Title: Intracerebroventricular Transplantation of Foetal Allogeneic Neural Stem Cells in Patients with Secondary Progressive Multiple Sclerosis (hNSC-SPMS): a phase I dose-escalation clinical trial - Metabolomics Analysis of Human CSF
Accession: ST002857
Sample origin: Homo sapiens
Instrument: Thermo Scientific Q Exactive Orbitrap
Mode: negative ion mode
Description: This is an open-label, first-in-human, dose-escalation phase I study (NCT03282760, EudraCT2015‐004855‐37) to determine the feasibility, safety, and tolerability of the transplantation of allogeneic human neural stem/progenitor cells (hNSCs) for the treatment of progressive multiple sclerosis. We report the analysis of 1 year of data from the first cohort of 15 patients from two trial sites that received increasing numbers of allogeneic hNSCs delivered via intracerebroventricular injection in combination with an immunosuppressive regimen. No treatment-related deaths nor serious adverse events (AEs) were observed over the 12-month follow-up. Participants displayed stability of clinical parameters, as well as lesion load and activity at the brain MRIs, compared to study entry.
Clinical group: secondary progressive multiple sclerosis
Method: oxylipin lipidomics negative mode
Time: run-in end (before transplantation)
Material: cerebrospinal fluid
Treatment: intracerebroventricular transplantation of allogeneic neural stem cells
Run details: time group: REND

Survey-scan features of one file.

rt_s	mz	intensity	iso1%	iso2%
280	433.236	6.5e4	30	-
280	622.372	6.4e4	47	-
280	112.982	4.5e4	-	-
280	676.344	4.3e4	34	-
280	403.092	4.0e4	-	-
280	690.278	3.6e4	-	-
280	606.342	3.4e4	-	-
280	499.072	3.4e4	-	-
280	594.341	3.3e4	-	-
280	602.359	3.1e4	-	-
280	768.294	3.1e4	36	-
280	565.732	2.9e4	-	-
280	648.292	2.8e4	-	-
280	712.262	2.5e4	-	-
280	241.039	1.7e5	-	-
280	282.995	1.0e5	-	-
280	242.038	2.2e4	-	-
280	449.098	2.1e4	-	-
281	583.119	2.4e5	45	31
281	526.315	1.2e5	24	-
281	573.091	1.1e5	43	62
281	323.190	1.0e5	22	-
281	537.115	5.0e4	41	-
281	317.037	5.0e4	-	-
281	379.189	3.4e4	-	-
281	627.147	3.1e4	65	-
281	243.035	2.0e4	-	-
281	505.052	6.3e4	45	32
281	399.275	3.7e4	-	-
281	403.177	2.7e4	-	-
281	227.201	2.5e4	-	-
281	167.082	2.5e4	-	-
281	379.269	2.4e4	-	-
281	568.266	6.7e4	28	-
281	527.021	5.5e4	31	-
281	489.359	4.9e4	33	-
281	125.034	2.4e4	-	-
282	299.259	2.5e5	18	-
282	449.043	9.2e4	32	21
282	255.196	5.1e4	-	-
